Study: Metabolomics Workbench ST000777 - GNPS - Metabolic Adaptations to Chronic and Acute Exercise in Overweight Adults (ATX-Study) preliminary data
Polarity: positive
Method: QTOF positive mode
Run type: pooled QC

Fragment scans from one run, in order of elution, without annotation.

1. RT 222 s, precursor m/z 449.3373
59.063=0.35
344.884=0.01
449.339=1.00

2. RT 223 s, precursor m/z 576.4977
279.234=0.42
419.357=0.04
523.457=0.10
541.451=0.18
559.473=1.00
576.500=0.84

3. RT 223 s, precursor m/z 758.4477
184.075=1.00
221.090=0.22
391.288=0.10

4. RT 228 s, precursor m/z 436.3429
113.131=0.05
149.022=0.49
167.035=0.04
261.148=0.04
271.971=0.10
279.160=0.09
279.174=0.04
376.034=0.05
391.285=0.69
436.342=1.00

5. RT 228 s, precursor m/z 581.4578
403.352=0.02
521.233=0.02
581.452=1.00

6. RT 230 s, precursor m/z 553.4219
59.059=0.03
59.065=0.08
535.172=0.09
553.416=1.00

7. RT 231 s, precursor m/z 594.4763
100.111=0.05
279.230=0.66
487.046=0.06
559.465=0.11
559.480=0.53
577.505=0.62
594.477=1.00

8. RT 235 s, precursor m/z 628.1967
207.031=0.10
223.065=0.25
241.074=0.06
267.002=0.21
281.050=0.16
297.084=0.09
341.018=0.27
355.071=0.81
371.101=1.00
429.086=0.12
445.122=0.23
593.161=0.08
611.186=0.06
628.195=0.84

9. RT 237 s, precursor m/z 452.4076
88.112=0.07
239.152=0.12
417.369=1.00
435.388=0.35

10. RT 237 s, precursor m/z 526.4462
88.113=0.54
526.446=1.00

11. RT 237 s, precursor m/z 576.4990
137.131=0.07
163.149=0.04
279.231=0.64
293.250=0.05
447.339=0.13
523.431=0.04
541.460=0.14
559.474=1.00
576.501=0.97

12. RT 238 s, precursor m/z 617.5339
88.114=0.08
319.229=0.10
530.439=0.04
557.171=0.04
558.160=0.04
617.539=1.00

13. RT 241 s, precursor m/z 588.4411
104.110=0.02
124.999=0.02
201.105=0.01
201.117=0.03
240.103=0.04
313.236=0.16
571.431=0.03
588.441=1.00

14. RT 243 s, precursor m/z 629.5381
100.109=0.08
530.416=0.09
530.440=1.00
571.395=0.19
629.540=0.70

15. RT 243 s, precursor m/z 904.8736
769.300=0.07
809.331=0.05
885.370=0.11
886.373=0.05
887.377=1.00
888.379=0.17

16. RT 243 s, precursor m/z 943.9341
59.063=0.25
553.431=0.10
885.376=1.00
886.373=0.39
887.378=0.08
902.382=0.11
902.405=0.06
903.396=0.11
904.329=0.08
904.860=0.12
905.345=0.32
905.370=0.21
905.872=0.06
943.942=0.11

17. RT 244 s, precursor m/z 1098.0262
885.366=1.00
886.373=0.67
902.399=0.22
902.897=0.12
903.401=0.15

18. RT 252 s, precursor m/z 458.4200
88.114=0.66
173.035=0.05
174.053=0.04
233.193=0.03
251.162=0.04
285.165=0.15
286.171=0.08
318.907=0.05
346.943=0.05
360.947=0.05
377.336=0.05
398.297=0.45
441.308=0.09
458.422=1.00

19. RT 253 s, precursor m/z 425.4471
59.063=0.49
88.115=0.94
239.146=0.96
240.154=0.94
244.921=0.22
260.998=0.24
324.156=0.26
338.176=0.34
338.210=0.22
366.209=0.21
367.199=0.21
407.380=0.22
408.349=1.00
425.446=0.62

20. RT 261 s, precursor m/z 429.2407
88.113=0.04
102.135=0.02
272.161=0.05
299.157=0.06
308.947=0.04
324.880=0.03
325.005=0.01
332.876=0.03
333.177=0.02
351.191=0.03
368.956=0.03
368.982=0.04
383.314=0.03
429.238=1.00

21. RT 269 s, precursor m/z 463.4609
88.112=0.03
179.070=0.03
342.014=0.10
364.352=0.07
390.360=0.05
390.385=0.04
417.373=0.04
428.225=0.03
428.250=0.27
430.086=0.09
445.373=0.25
445.393=0.07
446.124=0.03
463.462=1.00

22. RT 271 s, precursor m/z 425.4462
59.059=0.10
84.085=0.07
88.074=0.05
88.115=1.00
100.120=0.08
215.023=0.11
240.154=0.10
240.168=0.08
338.200=0.19

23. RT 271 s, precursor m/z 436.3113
149.020=0.26
149.028=0.26
374.280=0.12
376.290=0.77
391.285=1.00

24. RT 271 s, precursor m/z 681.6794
344.349=1.00
621.413=0.61
622.450=0.10
681.684=0.30

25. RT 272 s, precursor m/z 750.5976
301.150=0.04
413.267=1.00
750.609=0.11

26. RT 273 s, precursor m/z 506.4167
88.110=1.00
116.103=0.19
123.114=0.10
433.375=0.36
506.414=0.19

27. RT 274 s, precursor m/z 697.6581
59.065=0.05
184.074=0.35
514.450=0.31
582.545=0.43
637.446=0.15
638.442=1.00

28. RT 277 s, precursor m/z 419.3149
57.074=0.20
71.088=0.09
85.107=0.05
88.116=0.06
127.149=0.27
149.017=0.16
149.027=0.48
167.035=0.11
293.173=0.23
341.190=0.12
419.320=1.00

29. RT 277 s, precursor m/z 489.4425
123.118=0.12
204.983=0.04
273.119=0.07
291.139=0.03
317.112=0.20
350.300=0.05
360.218=0.08
416.354=0.07
416.372=0.02
447.243=0.03
471.369=0.04
472.324=0.06
472.340=0.20
489.441=1.00

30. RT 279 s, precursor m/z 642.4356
239.236=0.05
239.250=0.06
385.292=0.14
385.306=0.06
487.347=0.07
505.357=1.00
505.378=0.09
582.284=0.05
625.380=0.10
625.409=0.25
642.437=0.52
